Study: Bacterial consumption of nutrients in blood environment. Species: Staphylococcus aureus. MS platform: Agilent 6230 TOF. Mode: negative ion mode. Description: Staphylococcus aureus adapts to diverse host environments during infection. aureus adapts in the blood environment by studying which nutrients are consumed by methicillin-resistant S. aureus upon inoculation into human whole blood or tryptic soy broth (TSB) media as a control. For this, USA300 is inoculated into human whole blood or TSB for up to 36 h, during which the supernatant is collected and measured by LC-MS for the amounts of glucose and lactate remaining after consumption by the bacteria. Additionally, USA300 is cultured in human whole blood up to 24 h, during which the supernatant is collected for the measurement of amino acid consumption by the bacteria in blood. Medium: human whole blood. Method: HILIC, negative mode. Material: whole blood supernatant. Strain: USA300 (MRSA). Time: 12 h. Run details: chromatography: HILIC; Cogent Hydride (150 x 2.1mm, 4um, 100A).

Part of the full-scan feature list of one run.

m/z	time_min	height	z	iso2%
271.983	0.70	9.5e4	-	-
203.001	0.71	5.8e5	1	-
452.059	0.71	1.2e5	1	43
204.984	0.71	1.2e5	1	-
647.339	0.71	9.1e4	1	-
520.166	0.71	8.7e4	1	28
307.049	0.71	6.5e4	-	-
215.003	0.71	4.9e4	-	-
887.490	0.71	4.1e4	1	25
504.172	0.73	5.5e5	1	28
245.047	0.73	2.2e5	1	-
397.002	0.73	2.2e5	1	17
362.966	0.73	1.5e5	1	20
199.005	0.73	1.4e5	1	-
244.906	0.73	1.3e5	1	88
490.156	0.73	1.3e5	1	20
220.942	0.73	8.7e4	-	-
213.014	0.73	7.3e4	-	-
412.979	0.73	4.6e4	1	24
273.006	0.73	4.5e4	-	-
382.987	0.73	3.6e4	-	-
498.928	0.73	3.4e4	-	-
187.006	0.75	1.7e7	1	7
172.990	0.75	1.5e6	1	5
1108.009	0.75	4.8e5	1	13
212.001	0.75	4.0e5	-	-
375.020	0.75	2.1e5	1	13
392.046	0.75	1.5e5	1	13
400.016	0.75	6.4e4	-	-
367.157	0.75	6.1e4	1	-
266.962	0.75	5.3e4	-	-
421.998	0.75	5.2e4	1	17
472.999	0.75	5.2e4	-	-
498.098	0.75	5.0e4	1	-
107.049	0.75	4.8e4	-	-
455.246	0.75	4.5e4	1	15
1093.992	0.75	4.2e4	1	12
315.126	0.75	4.1e4	1	-
254.988	0.75	3.7e4	-	-
427.213	0.75	3.5e4	1	-
201.019	0.75	3.3e4	-	-
230.012	0.76	1.3e5	-	-
512.267	0.76	1.1e5	1	10
369.171	0.76	8.0e4	1	-
510.252	0.76	5.0e4	-	-
529.167	0.76	3.5e4	1	21
178.841	0.78	1.2e5	1	97
243.755	0.78	6.7e4	-	-
496.008	0.78	3.3e4	1	109
126.921	0.81	2.6e5	-	-
341.033	0.81	3.4e4	-	-
473.281	0.83	7.0e4	1	7
288.914	0.83	4.6e4	-	-
290.911	0.83	4.5e4	-	-
285.706	0.83	3.7e4	-	-
124.923	0.85	2.5e5	-	-
396.083	0.85	1.9e5	1	108
224.761	0.85	4.7e4	-	-
78.918	0.86	9.8e5	-	-
80.916	0.86	9.7e5	-	-
153.017	0.86	4.4e4	-	-
176.901	0.88	2.2e5	-	-
289.993	0.88	1.7e5	-	-
254.879	0.88	1.3e5	-	-
256.876	0.88	1.1e5	-	-
485.281	0.88	1.0e5	1	-
241.756	0.88	9.4e4	-	-
287.995	0.88	9.2e4	1	-
291.991	0.88	8.4e4	-	-
260.054	0.88	8.3e4	-	-
254.980	0.88	7.9e4	-	-
222.764	0.88	5.5e4	-	-
252.884	0.88	3.7e4	-	-
238.885	0.88	3.5e4	-	-
182.824	0.88	3.5e4	-	-
178.898	0.90	2.4e5	1	13
999.920	0.90	1.2e5	1	98
539.252	0.90	9.1e4	1	100
495.303	0.90	5.9e4	1	-
239.759	0.90	5.3e4	-	-
161.984	0.95	2.7e5	1	-
206.787	0.95	5.3e4	-	-
595.491	0.96	5.6e5	1	-
593.475	0.96	5.0e5	1	-
675.412	0.96	3.9e5	1	66
539.429	0.96	3.7e5	1	-
619.351	0.96	2.5e5	1	70
673.400	0.96	2.4e5	1	-
591.458	0.96	1.9e5	1	-
547.294	0.96	1.7e5	1	-
545.281	0.96	1.7e5	1	-
575.452	0.96	1.6e5	-	-
527.266	0.96	1.5e5	1	-
617.340	0.96	1.4e5	1	-
485.328	0.96	1.4e5	-	-
447.342	0.96	1.3e5	-	-
529.276	0.96	1.2e5	1	-
567.458	0.96	1.2e5	1	-
519.357	0.96	1.1e5	-	-
577.478	0.96	1.1e5	1	-
655.388	0.96	1.0e5	1	-
543.272	0.96	1.0e5	1	-
631.452	0.96	1.0e5	1	-
657.398	0.96	1.0e5	1	-
549.301	0.96	9.9e4	-	-
445.326	0.96	9.8e4	-	-
529.356	0.96	9.7e4	-	-
573.308	0.96	9.4e4	1	-
599.325	0.96	9.3e4	1	-
601.340	0.96	9.2e4	1	-
525.257	0.96	8.9e4	1	-
671.387	0.96	8.6e4	1	-
591.321	0.96	8.4e4	1	77
575.320	0.96	8.3e4	-	-
531.372	0.96	8.1e4	-	-
647.383	0.96	7.5e4	1	-
531.286	0.96	7.0e4	-	-
649.394	0.96	6.9e4	1	-
603.348	0.96	6.7e4	1	-
439.338	0.96	6.6e4	-	-
565.435	0.96	6.4e4	1	-
637.382	0.96	6.4e4	1	91
589.444	0.96	6.3e4	1	-
609.445	0.96	6.2e4	1	-
589.310	0.96	6.1e4	1	-
659.409	0.96	5.7e4	1	-
615.329	0.96	5.4e4	-	-
541.265	0.96	4.8e4	-	-
633.430	0.96	4.8e4	-	-
577.396	0.96	4.5e4	-	-
569.471	0.96	4.5e4	-	-
545.410	0.96	4.1e4	-	-
651.412	0.96	4.0e4	1	-
617.462	0.96	3.9e4	-	-
587.431	0.96	3.9e4	-	-
603.426	0.96	3.8e4	-	-
645.377	0.96	3.7e4	-	-
583.323	0.96	3.7e4	-	-
204.790	0.96	3.3e4	-	-
302.011	0.98	6.3e5	1	7
277.142	0.98	4.5e5	1	-
537.412	0.98	2.8e5	1	-
465.354	0.98	1.6e5	-	-
463.341	0.98	1.5e5	1	-
503.343	0.98	1.4e5	1	-
501.333	0.98	1.4e5	1	-
399.152	0.98	1.4e5	-	-
401.152	0.98	1.3e5	-	-
467.367	0.98	1.1e5	-	-
339.201	0.98	1.1e5	-	-
473.299	0.98	1.1e5	-	-
499.321	0.98	1.1e5	1	-
461.334	0.98	1.0e5	-	-
379.201	0.98	9.2e4	-	-
401.240	0.98	9.0e4	-	-
563.290	0.98	8.9e4	1	-
427.258	0.98	8.0e4	-	-
210.930	0.98	7.9e4	-	-
565.298	0.98	6.5e4	-	-
549.446	0.98	6.2e4	1	-
391.281	0.98	6.2e4	-	-
495.395	0.98	6.0e4	-	-
437.326	0.98	5.8e4	-	-
471.207	0.98	5.0e4	-	-
547.425	0.98	5.0e4	1	-
555.292	0.98	4.8e4	-	-
615.453	0.98	4.5e4	1	-
563.423	0.98	4.5e4	-	-
523.427	0.98	4.4e4	-	-
445.189	0.98	4.2e4	-	-
212.926	0.98	4.1e4	-	-
551.458	0.98	4.1e4	-	-
453.325	0.98	3.9e4	-	-
513.347	0.98	3.8e4	-	-
194.933	0.98	3.8e4	-	-
585.420	0.98	3.7e4	-	-
561.408	0.98	3.5e4	-	-
425.240	0.98	3.4e4	-	-
635.384	0.98	3.3e4	-	-
571.430	0.98	3.3e4	-	-
173.007	1.00	1.1e7	1	2
129.018	1.00	8.4e5	1	-
355.203	1.00	4.7e5	-	-
85.029	1.00	4.1e5	1	-
115.001	1.00	2.0e5	-	-
357.203	1.00	1.7e5	-	-
307.202	1.00	1.4e5	-	-
111.007	1.00	1.1e5	-	-
335.232	1.00	9.4e4	-	-
160.840	1.00	7.4e4	-	-
162.837	1.00	7.1e4	-	-
271.225	1.00	4.9e4	-	-
613.445	1.00	4.6e4	-	-
155.010	1.00	4.6e4	-	-
237.984	1.00	4.2e4	-	-
246.042	1.00	3.7e4	-	-
329.151	1.01	8.3e5	1	-
373.102	1.01	1.8e5	-	-
218.965	1.01	1.7e5	-	-
269.138	1.01	1.2e5	-	-
351.228	1.01	4.7e4	-	-
275.035	1.03	2.0e5	-	-
507.223	1.03	1.2e5	-	-
277.031	1.03	1.0e5	-	-
163.038	1.03	9.2e4	-	-
228.988	1.03	6.5e4	-	-
133.951	1.03	3.5e4	-	-
176.824	1.03	3.5e4	-	-
583.257	1.03	3.4e4	1	-
183.041	1.05	1.0e5	-	-
365.208	1.05	1.0e5	-	-
562.259	1.05	9.7e4	-	-
258.096	1.05	9.3e4	-	-
178.815	1.05	5.6e4	-	-
199.006	1.05	4.9e4	-	-
171.064	1.05	4.3e4	-	-
159.100	1.05	4.0e4	-	-
257.939	1.05	3.3e4	-	-
165.053	1.06	1.2e6	1	-
201.031	1.06	9.5e5	-	-
263.037	1.06	1.6e5	-	-
240.042	1.06	1.3e5	-	-
244.080	1.06	1.2e5	-	-
202.088	1.06	5.7e4	-	-
361.026	1.06	5.1e4	-	-
280.060	1.06	4.3e4	-	-
157.048	1.06	3.9e4	-	-
246.904	1.06	3.3e4	-	-
244.907	1.06	3.3e4	-	-
131.070	1.08	1.0e6	1	-
167.047	1.08	9.5e5	-	-
188.009	1.08	3.9e5	-	-
169.043	1.08	3.5e5	1	-
217.025	1.08	2.1e5	-	-
229.051	1.08	1.4e5	-	-
433.233	1.08	7.3e4	-	-
457.234	1.08	4.7e4	-	-
258.019	1.08	3.3e4	-	-
315.119	1.10	7.7e5	1	5
140.995	1.10	5.2e5	1	36
503.133	1.10	4.0e5	-	-
105.018	1.10	3.5e5	1	-
87.008	1.10	3.4e5	1	-
153.030	1.10	3.3e5	1	-
181.049	1.10	3.2e5	-	-
145.014	1.10	1.3e5	-	-
504.155	1.10	1.1e5	-	-
541.169	1.10	5.5e4	-	-
184.943	1.10	3.9e4	-	-
182.049	1.10	3.7e4	-	-
103.003	1.11	8.2e5	1	-
117.018	1.11	5.5e5	1	-
117.052	1.11	5.4e5	1	-
59.014	1.11	1.6e5	-	-
1108.009	1.11	1.1e5	1	13
413.056	1.11	6.2e4	-	-
191.018	1.13	9.1e6	1	2
379.033	1.13	5.9e5	-	-
161.044	1.13	3.8e5	1	-
405.028	1.13	2.0e5	-	-
320.062	1.13	7.5e4	-	-
147.029	1.15	1.3e6	1	-
133.009	1.15	1.9e5	-	-
416.131	1.15	1.6e5	-	-
347.144	1.15	1.4e5	-	-
448.305	1.15	6.4e4	1	-
208.072	1.15	4.9e4	-	-
484.282	1.15	4.4e4	-	-
216.053	1.15	4.2e4	-	-
221.030	1.15	3.6e4	-	-
80.974	1.16	9.6e6	1	36
124.999	1.16	3.3e6	1	33
89.023	1.16	3.1e6	1	-
197.806	1.16	1.7e6	-	-
195.809	1.16	1.2e6	-	-
199.803	1.16	8.4e5	-	-
200.096	1.16	2.8e5	-	-
241.010	1.16	2.2e5	-	-
132.867	1.16	2.2e5	-	-
202.093	1.16	2.0e5	1	-
201.800	1.16	2.0e5	-	-
185.041	1.16	1.1e5	-	-
92.927	1.16	1.0e5	-	-
162.837	1.16	9.9e4	-	-
160.840	1.16	9.8e4	-	-
243.008	1.16	7.8e4	-	-
193.813	1.16	7.6e4	-	-
94.924	1.16	7.6e4	-	-
70.945	1.16	5.7e4	-	-
226.034	1.16	5.5e4	-	-
198.806	1.16	4.3e4	-	-
96.968	1.16	4.0e4	-	-
164.834	1.16	3.7e4	-	-
955.972	1.18	1.3e6	1	37
228.987	1.18	1.2e5	-	-
188.051	1.18	1.0e5	-	-
299.079	1.18	4.5e4	-	-
241.756	1.18	4.5e4	-	-
72.943	1.18	4.1e4	-	-
175.026	1.20	6.6e5	1	-
211.000	1.20	2.7e5	-	-
133.048	1.20	2.1e5	1	-
174.038	1.20	2.0e5	-	-
331.043	1.20	8.4e4	-	-
175.981	1.20	6.7e4	-	-
401.075	1.20	4.0e4	-	-
195.037	1.20	3.3e4	-	-
119.034	1.21	4.2e5	1	-
155.010	1.21	2.1e5	1	22
254.077	1.21	1.8e5	-	-
183.041	1.21	1.5e5	-	-
186.043	1.21	9.8e4	-	-
161.985	1.21	4.4e4	-	-
163.034	1.21	3.4e4	-	-
256.951	1.23	1.1e5	-	-
254.953	1.23	1.1e5	-	-
144.922	1.25	1.6e5	1	-
300.029	1.25	4.7e4	-	-
124.925	1.25	4.5e4	-	-
177.038	1.26	2.3e5	1	-
256.075	1.26	6.2e4	-	-
216.953	1.26	4.6e4	-	-
298.029	1.26	4.3e4	-	-
223.046	1.26	4.1e4	-	-
539.429	1.30	8.4e4	1	-
495.303	1.30	5.3e4	-	-
591.459	1.30	4.6e4	1	-
501.333	1.30	3.7e4	-	-
214.955	1.30	3.7e4	-	-
311.167	1.31	6.4e5	1	8
325.183	1.31	5.3e5	1	8
297.151	1.31	2.4e5	1	10
339.198	1.31	1.9e5	1	10
593.476	1.31	1.1e5	1	-
595.491	1.31	1.1e5	1	10
537.412	1.31	6.6e4	1	-
503.345	1.31	4.0e4	-	-
465.353	1.31	3.7e4	-	-
463.340	1.31	3.3e4	-	-
355.202	1.33	6.0e4	-	-
199.968	1.33	4.4e4	-	-
134.892	1.35	5.3e5	1	37
390.178	1.35	7.8e4	-	-
443.177	1.35	4.8e4	-	-
129.031	1.36	1.8e5	-	-
209.958	1.36	9.7e4	-	-
207.960	1.36	9.5e4	-	-
311.076	1.36	7.1e4	1	58
329.149	1.36	5.7e4	-	-
188.001	1.36	5.6e4	-	-
271.066	1.36	5.5e4	-	-
114.997	1.36	4.5e4	-	-
410.144	1.36	3.4e4	-	-
269.131	1.36	3.4e4	-	-
128.034	1.38	2.9e6	-	-
164.010	1.38	2.5e6	-	-
257.077	1.38	1.4e6	1	3
135.028	1.38	1.0e6	1	2
173.008	1.38	1.0e6	-	-
166.008	1.38	8.3e5	-	-
376.163	1.38	3.2e5	1	41
149.041	1.38	2.5e5	1	3
190.017	1.38	1.8e5	-	-
370.159	1.38	1.7e5	1	-
319.060	1.38	1.1e5	1	18
160.060	1.38	6.6e4	-	-
275.090	1.38	6.3e4	-	-
185.994	1.38	6.3e4	-	-
278.092	1.38	5.7e4	-	-
420.117	1.38	5.1e4	-	-
422.113	1.38	4.7e4	-	-
85.029	1.38	4.7e4	-	-
363.139	1.38	4.2e4	-	-
196.038	1.38	4.0e4	-	-
132.029	1.38	4.0e4	-	-
144.030	1.38	4.0e4	-	-
499.205	1.38	3.9e4	1	-
372.111	1.38	3.9e4	-	-
285.079	1.38	3.8e4	-	-
112.039	1.38	3.6e4	-	-
197.806	1.40	8.1e5	1	52
195.809	1.40	6.3e5	-	-
356.146	1.40	1.4e5	-	-
146.044	1.40	1.4e5	-	-
362.147	1.40	1.2e5	-	-
153.867	1.40	1.1e5	1	69
201.800	1.40	9.6e4	-	-
265.076	1.40	9.4e4	1	-
296.064	1.40	8.3e4	-	-
242.028	1.40	8.2e4	-	-
185.022	1.40	7.9e4	-	-
303.055	1.40	7.1e4	-	-
182.023	1.40	7.0e4	-	-
264.075	1.40	6.7e4	-	-
364.141	1.40	6.0e4	-	-
266.739	1.40	5.9e4	-	-
388.118	1.40	5.4e4	-	-
268.737	1.40	5.4e4	-	-
188.984	1.40	4.2e4	-	-
193.814	1.40	3.6e4	-	-
